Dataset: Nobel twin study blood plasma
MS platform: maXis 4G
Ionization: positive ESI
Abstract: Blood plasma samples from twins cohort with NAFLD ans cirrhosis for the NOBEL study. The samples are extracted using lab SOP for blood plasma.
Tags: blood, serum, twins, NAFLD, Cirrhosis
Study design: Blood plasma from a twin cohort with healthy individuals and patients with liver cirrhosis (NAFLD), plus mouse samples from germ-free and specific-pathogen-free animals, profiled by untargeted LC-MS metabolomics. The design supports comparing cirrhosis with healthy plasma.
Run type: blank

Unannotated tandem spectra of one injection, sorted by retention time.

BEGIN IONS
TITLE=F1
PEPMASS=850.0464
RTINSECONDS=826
155.9799 5
184.0699 10
212.9121 6
245.9371 8
359.9489 4
563.9752 4
663.5706 4
675.9808 15
807.8967 6
807.9976 100
808.9959 13
850.0549 11
END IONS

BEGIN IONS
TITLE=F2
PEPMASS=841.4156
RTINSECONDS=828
83.0467 19
107.0430 37
123.0658 15
147.0819 22
161.1313 13
163.1113 100
164.1145 13
184.0722 63
189.1027 14
191.1148 16
205.1206 25
216.9813 15
219.1778 14
250.1169 15
327.1750 14
367.1502 14
415.1691 14
563.2271 100
564.2357 27
619.2943 83
620.2960 36
671.6174 14
675.3602 17
711.2775 21
729.2822 17
732.2957 15
838.6281 19
839.6608 26
END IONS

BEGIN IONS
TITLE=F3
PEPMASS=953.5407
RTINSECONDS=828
83.0486 8
147.0811 8
149.0615 9
163.1114 100
205.1265 14
415.1755 11
563.2257 88
564.2332 36
565.2363 8
619.2891 59
620.2860 22
621.2952 6
675.3532 55
676.3536 25
677.3625 7
729.2939 60
730.2917 21
731.2975 14
731.4174 35
732.4262 15
785.3598 9
786.3478 10
823.4174 5
END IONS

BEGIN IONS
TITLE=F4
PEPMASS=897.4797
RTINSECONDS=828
86.0992 8
107.0491 10
146.9814 10
149.0592 29
163.1119 41
185.1315 7
195.0341 7
201.0914 10
205.1225 11
219.1742 29
220.1756 10
305.9880 7
415.1907 10
416.1795 15
563.2285 100
564.2251 44
565.2201 11
619.2899 47
620.2954 28
621.2909 7
675.3502 43
676.3525 19
711.2783 21
729.2844 47
730.3129 8
785.3476 8
841.4092 12
894.4824 7
END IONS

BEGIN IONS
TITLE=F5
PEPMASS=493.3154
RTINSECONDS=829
93.0686 8
142.0638 9
158.9851 10
227.0343 6
247.2404 6
254.1175 6
259.7858 7
275.1261 8
312.7950 6
335.8028 6
337.9925 9
379.2865 5
392.2672 7
420.1831 6
421.9483 7
422.2397 13
432.9586 6
437.2417 8
466.7788 5
476.3088 9
477.8137 7
478.3264 7
479.3390 7
489.7980 8
490.8205 5
491.2255 20
491.3042 21
493.3128 100
END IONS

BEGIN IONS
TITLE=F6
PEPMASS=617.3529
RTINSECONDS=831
163.1116 28
168.0747 28
172.9574 31
183.9810 31
188.0837 92
203.1089 57
217.8204 33
219.1775 91
236.2316 30
237.9643 28
245.9371 30
259.1673 100
261.1784 49
262.2564 43
265.2620 28
265.9480 34
280.2545 33
281.2664 29
288.0309 33
288.9301 49
291.1085 30
291.9326 29
351.9598 45
400.2174 29
436.0510 32
478.2543 36
581.0246 29
615.5749 36
END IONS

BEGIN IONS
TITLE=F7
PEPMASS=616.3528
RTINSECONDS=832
80.9459 29
123.0416 17
147.0490 26
173.9926 15
181.0852 17
203.1406 15
208.9094 16
219.1787 15
227.9248 21
251.0085 23
259.1716 100
263.2557 19
283.1146 20
306.1490 15
306.8238 15
327.0493 22
327.9522 18
376.8940 15
388.1585 15
446.2330 17
459.4635 17
477.7615 19
479.3008 23
530.3002 16
602.4084 24
613.2285 19
613.5692 15
614.2941 18
END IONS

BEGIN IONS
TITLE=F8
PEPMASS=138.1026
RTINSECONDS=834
80.9481 36
97.0734 18
122.0468 15
125.0565 10
135.0494 15
138.1003 100
END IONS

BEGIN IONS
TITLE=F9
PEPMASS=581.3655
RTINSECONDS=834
80.9473 32
82.9441 27
170.0544 11
190.8987 11
203.0378 11
213.0192 9
215.0962 9
216.1191 8
227.1251 8
243.1328 9
254.1141 8
254.8216 8
277.1426 8
282.2802 9
299.9545 8
352.2087 9
355.0425 8
356.1087 10
360.0808 7
368.8965 9
438.2099 9
477.9345 11
495.3027 9
561.5261 8
562.5654 11
579.2703 9
579.3292 9
581.3667 100
END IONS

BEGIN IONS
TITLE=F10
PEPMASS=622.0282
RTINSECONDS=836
211.0253 4
229.9237 6
230.1215 4
262.2550 10
284.9528 6
287.9482 5
289.9456 6
291.9392 4
307.0226 4
310.9322 4
313.6632 4
331.9509 4
368.8239 5
444.1226 4
450.7857 5
455.9857 9
459.4039 5
477.9859 8
515.0466 6
540.0074 7
558.0121 4
583.9448 5
585.5601 4
602.5999 8
603.5968 6
618.5037 8
619.3799 5
622.0288 100
END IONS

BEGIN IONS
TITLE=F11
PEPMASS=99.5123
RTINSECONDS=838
88.0040 100
89.0023 49
97.0098 31
97.9995 21
END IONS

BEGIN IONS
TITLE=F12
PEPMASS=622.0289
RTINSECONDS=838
144.9636 4
144.9782 4
156.9481 4
191.9566 9
204.9538 4
218.0794 4
219.1737 4
227.9287 4
247.9327 4
255.8559 4
272.9356 4
284.8123 4
290.9275 4
293.1078 5
296.7894 4
320.0953 4
331.9570 11
349.9852 6
353.1565 4
413.9800 7
455.9856 8
477.9805 4
487.4008 4
498.9726 5
539.9922 7
619.4548 4
620.4472 4
622.0309 100
END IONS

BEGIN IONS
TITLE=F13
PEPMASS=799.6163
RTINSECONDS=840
125.0006 6
146.9829 11
184.0739 100
185.0761 11
795.6105 9
796.5770 10
796.6282 23
797.6155 9
799.6125 7
END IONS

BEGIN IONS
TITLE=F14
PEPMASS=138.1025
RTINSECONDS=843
77.9418 9
80.9452 20
96.0449 10
97.0897 14
110.0672 10
122.0708 15
138.1045 100
END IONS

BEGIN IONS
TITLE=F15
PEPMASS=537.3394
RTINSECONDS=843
80.9479 9
115.9726 13
125.1378 9
137.0097 8
146.0211 9
146.9369 8
171.0624 10
173.9986 13
198.8649 17
203.0443 8
215.1419 9
237.1112 20
248.7863 9
251.1949 8
281.2880 9
282.2819 41
308.8160 12
313.3289 9
354.8115 15
382.3408 10
385.1212 8
413.1208 8
437.0071 10
489.8101 16
535.2861 14
535.3258 12
535.4104 22
537.3405 100
END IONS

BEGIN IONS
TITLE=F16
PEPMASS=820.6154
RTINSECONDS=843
99.1195 6
111.1191 6
119.0837 4
122.0392 5
125.0013 6
131.0876 6
146.9837 27
166.0652 5
178.0803 4
184.0715 100
185.0778 9
193.0816 4
229.0095 4
274.0602 5
285.0090 5
301.0509 6
345.1447 4
357.1277 4
428.1691 7
496.3790 6
499.7162 5
634.5359 9
683.4080 5
759.5206 6
816.5856 14
817.5894 28
818.6008 31
820.6188 30
END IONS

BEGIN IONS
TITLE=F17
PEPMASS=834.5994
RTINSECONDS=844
86.0964 16
146.9820 50
164.9921 4
184.0741 86
185.0770 8
285.8587 4
368.1708 4
372.1033 4
496.6724 4
526.8553 4
627.5348 5
629.5574 9
631.5950 6
649.5192 24
650.5201 10
650.5748 5
651.5328 16
652.5584 5
652.6012 8
653.5591 5
653.6096 4
764.5580 4
773.5225 16
775.5153 10
776.5912 5
831.6204 8
832.5811 100
834.5943 83
END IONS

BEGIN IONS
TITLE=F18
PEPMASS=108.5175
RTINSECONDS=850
99.8724 100
107.0125 100
END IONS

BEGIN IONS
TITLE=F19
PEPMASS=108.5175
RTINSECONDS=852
95.0580 37
97.0099 100
106.0139 40
END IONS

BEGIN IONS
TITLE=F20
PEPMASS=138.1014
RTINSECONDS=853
80.9487 8
122.0846 11
136.0893 11
138.1039 100
END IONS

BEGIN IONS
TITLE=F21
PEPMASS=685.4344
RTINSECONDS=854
90.9792 14
107.9650 18
124.0400 12
128.0251 9
137.0121 9
153.0470 11
173.1481 10
216.9238 9
226.0466 9
239.0956 9
249.1282 9
256.8206 9
258.8204 10
301.0259 9
317.2031 13
463.2447 12
507.9431 9
518.9097 9
559.5208 58
559.6082 10
560.5357 9
561.3824 10
583.1530 9
623.4843 12
628.9634 10
683.1759 12
683.4092 17
685.4365 100
END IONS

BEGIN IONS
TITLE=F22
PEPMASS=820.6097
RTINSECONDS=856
81.0627 5
86.0952 13
109.1058 7
137.1352 5
146.9807 17
184.0741 100
185.0719 7
210.0760 6
247.1183 6
253.9304 5
300.9795 6
327.8767 5
548.5135 5
559.5225 9
583.8681 5
613.5516 5
635.5393 6
637.5291 8
646.1194 5
716.8380 6
758.5251 8
806.5615 9
816.5793 12
817.4384 6
817.5172 6
817.6000 12
818.5839 11
820.6182 25
END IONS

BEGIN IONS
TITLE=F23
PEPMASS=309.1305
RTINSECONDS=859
80.9483 15
82.9460 7
84.0925 7
87.9617 10
90.9757 11
97.1005 10
135.9985 8
140.9052 27
140.9596 10
158.9638 14
168.0386 10
173.9868 6
190.9104 10
191.0288 7
193.1620 5
207.2427 3
217.1243 6
223.0459 8
247.1187 7
268.0019 9
268.2953 13
280.0651 7
307.1524 14
309.1297 100
END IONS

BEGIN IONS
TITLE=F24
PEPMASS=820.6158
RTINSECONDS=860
86.0978 16
125.0002 19
146.9822 22
164.1124 7
184.0746 100
191.0283 8
229.8676 7
339.1984 5
461.2517 6
481.9029 6
496.0098 6
546.8278 6
569.5119 5
571.4710 8
635.5397 9
636.5380 9
649.8254 6
701.2903 6
749.7540 5
757.5234 6
758.4867 8
760.5472 6
801.6776 6
802.2435 6
807.6814 5
816.5990 12
817.5891 16
818.5924 41
END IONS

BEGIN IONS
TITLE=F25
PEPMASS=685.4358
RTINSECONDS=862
685.2360 1
685.4359 100
END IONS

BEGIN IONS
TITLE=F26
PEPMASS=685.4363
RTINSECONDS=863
685.4365 100
END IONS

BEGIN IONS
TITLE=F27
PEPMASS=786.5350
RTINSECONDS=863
124.0866 100
124.9996 10
125.0840 13
184.0730 92
185.0764 6
783.5682 4
784.5839 13
END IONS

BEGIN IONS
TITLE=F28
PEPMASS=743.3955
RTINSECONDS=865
83.0596 12
184.0729 12
685.4358 100
686.4411 36
687.4467 12
743.3947 13
END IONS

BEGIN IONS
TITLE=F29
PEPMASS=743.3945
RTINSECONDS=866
80.9482 10
83.0606 16
87.0541 5
184.0734 23
685.4371 100
686.4374 48
687.4356 6
743.3912 10
END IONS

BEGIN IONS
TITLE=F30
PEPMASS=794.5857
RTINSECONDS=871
86.0982 4
124.9986 5
130.0983 4
146.9821 16
184.0734 100
185.0776 8
589.5176 4
791.5675 6
794.5828 21
END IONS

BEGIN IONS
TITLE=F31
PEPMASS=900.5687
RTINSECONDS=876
146.9826 49
158.9654 19
164.9935 7
184.0758 10
226.9517 46
283.0174 10
286.9910 31
294.9306 6
305.0026 9
362.9235 8
627.5349 14
649.5164 43
650.5160 14
650.5867 9
651.5893 6
652.6100 8
773.5063 11
774.5110 11
775.5060 7
776.5809 9
782.5679 8
831.6336 6
832.5869 100
833.5931 35
833.6461 17
834.5859 11
835.6580 16
900.5731 32
END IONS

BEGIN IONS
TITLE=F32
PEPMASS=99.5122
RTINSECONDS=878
78.9985 17
79.9959 6
83.9971 5
88.0036 90
89.0019 5
97.0092 100
98.0064 18
END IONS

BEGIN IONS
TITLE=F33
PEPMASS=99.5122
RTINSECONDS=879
78.9985 10
88.0043 67
89.0018 15
97.0094 100
98.0066 24
END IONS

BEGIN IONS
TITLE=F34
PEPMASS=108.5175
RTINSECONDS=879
77.0367 36
78.9977 32
80.9278 24
88.0012 78
97.0079 90
98.0132 100
98.0666 27
105.8903 34
106.0151 78
END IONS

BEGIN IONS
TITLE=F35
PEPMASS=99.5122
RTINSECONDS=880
78.9992 11
83.9974 4
88.0041 62
89.0019 8
97.0094 100
98.0063 21
END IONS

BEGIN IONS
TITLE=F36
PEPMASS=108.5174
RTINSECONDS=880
78.0006 11
78.9636 4
78.9983 11
83.9960 10
84.9463 8
88.0029 91
93.0473 15
95.0106 12
96.0092 27
97.0109 20
98.0140 100
100.0243 7
104.0029 12
105.0291 9
106.0129 11
107.0154 24
END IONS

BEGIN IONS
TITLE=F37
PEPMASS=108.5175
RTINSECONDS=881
79.0033 11
79.0164 11
79.9994 12
80.9286 7
88.0038 9
89.0075 10
90.8999 6
92.9440 8
94.0121 11
97.0109 44
97.9458 7
97.9935 10
98.0144 100
105.0375 19
106.0156 43
106.0365 10
END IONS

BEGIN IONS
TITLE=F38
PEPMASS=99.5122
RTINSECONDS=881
78.9995 20
83.9960 5
88.0043 56
89.0022 8
97.0095 100
98.0042 19
END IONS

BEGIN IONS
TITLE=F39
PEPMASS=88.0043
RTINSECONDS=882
77.4994 13
83.9966 18
86.0082 14
86.5039 100
88.0051 30
END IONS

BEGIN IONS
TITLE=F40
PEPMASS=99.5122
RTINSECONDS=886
76.9308 8
77.0077 4
78.9959 9
83.9976 11
85.0225 15
87.0019 11
88.0030 100
88.0208 28
89.0001 10
94.0268 16
96.9507 6
97.0102 76
97.0301 48
97.9920 24
98.0090 33
END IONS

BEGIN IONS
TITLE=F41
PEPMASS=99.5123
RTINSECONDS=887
77.9947 20
78.9990 22
79.0160 17
80.0084 12
82.0140 15
85.0201 13
87.0032 50
87.0274 14
88.0034 100
88.0245 29
89.0017 9
93.9610 15
96.0085 36
96.0403 14
97.0101 45
97.0274 50
97.9907 19
98.0066 33
END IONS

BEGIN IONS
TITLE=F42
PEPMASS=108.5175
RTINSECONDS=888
77.9993 50
82.9940 30
86.9830 14
87.0038 100
88.0042 26
89.0200 9
90.9445 10
93.0187 34
96.0207 26
96.9132 19
97.0290 69
97.0590 14
97.9899 18
98.0136 75
99.0169 25
100.0258 26
105.0385 24
106.0324 63
END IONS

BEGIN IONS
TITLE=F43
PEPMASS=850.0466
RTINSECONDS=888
227.9235 6
339.9372 5
633.3782 5
675.9726 14
808.0013 100
809.0086 9
850.0522 18
END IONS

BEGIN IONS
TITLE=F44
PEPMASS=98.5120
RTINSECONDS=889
76.0171 21
77.0022 20
81.0420 9
85.0210 16
87.0022 100
88.0042 16
88.0227 17
96.0070 31
96.0356 17
96.1028 16
97.0098 83
END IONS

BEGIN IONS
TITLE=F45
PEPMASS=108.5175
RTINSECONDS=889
77.9957 42
86.0044 28
87.0036 99
87.0287 21
88.0222 24
96.0095 100
97.0298 81
100.9121 7
102.0249 22
END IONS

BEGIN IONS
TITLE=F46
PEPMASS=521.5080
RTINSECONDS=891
181.0060 7
220.8481 10
234.9126 12
306.8636 7
320.8831 7
320.9564 7
346.7871 8
355.7899 9
370.9778 7
385.1570 7
394.2016 10
406.2274 9
429.0454 9
442.4986 10
451.4943 15
462.8324 8
480.8015 8
482.4902 7
489.4793 13
498.4923 46
498.9889 23
499.2090 9
507.5033 100
507.9984 50
509.9064 9
513.4731 7
516.5078 8
519.5140 11
END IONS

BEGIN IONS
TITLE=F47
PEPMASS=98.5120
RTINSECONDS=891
77.9975 20
82.9970 9
87.0044 100
87.9798 4
88.0038 10
96.0095 85
97.0105 17
END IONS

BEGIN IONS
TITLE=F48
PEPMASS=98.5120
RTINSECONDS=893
77.9985 20
82.9971 10
86.0050 7
87.0043 100
88.0054 6
96.0096 82
97.0077 8
END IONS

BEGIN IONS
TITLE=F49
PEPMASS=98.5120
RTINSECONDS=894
77.9982 17
87.0039 100
96.0094 72
97.0092 4
END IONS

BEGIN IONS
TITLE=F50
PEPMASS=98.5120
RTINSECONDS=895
77.9985 15
87.0043 100
96.0090 81
END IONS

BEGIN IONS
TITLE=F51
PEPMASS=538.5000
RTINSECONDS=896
95.0117 26
155.9791 17
229.9213 32
246.9175 10
318.8026 8
321.9375 11
329.9813 10
354.8087 8
359.7321 10
361.9689 12
414.2522 8
421.7680 10
433.9463 10
437.3306 11
440.4642 8
480.4620 10
480.9639 8
483.2628 13
498.4989 83
498.9938 16
507.4939 100
508.0009 17
510.0154 12
510.5122 8
516.5098 10
517.0089 8
519.0126 8
526.5148 10
END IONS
